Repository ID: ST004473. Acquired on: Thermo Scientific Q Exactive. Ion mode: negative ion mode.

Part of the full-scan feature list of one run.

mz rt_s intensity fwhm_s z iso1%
105.038 531 4.1e5 34 - -
112.986 531 2.7e5 121 - -
183.005 531 1.0e5 18 - -
114.020 531 9.2e4 193 - -
161.036 531 7.5e4 123 - -
125.036 531 4.9e4 128 - -
217.105 531 4.5e4 21 - -
166.062 531 4.4e4 48 - -
89.051 531 3.9e4 23 - -
137.036 533 2.9e5 13 - -
93.046 533 1.8e5 10 - -
91.031 533 4.6e4 7 - -
175.995 533 4.2e4 18 - -
78.919 533 4.1e4 14 - -
256.996 534 6.8e4 16 - -
260.083 535 6.4e4 23 - -
299.006 537 6.5e4 56 - -
130.039 538 1.1e5 4 - -
228.932 538 8.5e4 13 - -
176.983 538 7.7e4 28 - -
190.051 538 5.9e4 25 - -
270.942 538 5.6e4 14 - -
250.145 538 4.8e4 120 - -
204.970 540 1.8e5 14 - -
207.077 540 8.8e4 17 - -
188.939 540 7.4e4 14 - -
126.020 540 5.1e4 17 - -
240.964 540 4.2e4 11 - -
157.070 540 4.0e4 119 - -
164.139 541 3.7e5 11 - -
213.015 541 4.3e4 31 - -
242.078 543 2.9e5 11 - -
128.045 543 7.3e4 128 - -
110.036 543 4.3e4 8 - -
199.055 544 1.1e5 27 - -
411.107 544 7.9e4 11 - -
297.153 544 6.0e4 14 - -
154.062 544 5.6e4 32 - -
141.056 544 4.7e4 121 - -
131.042 545 3.8e5 13 - -
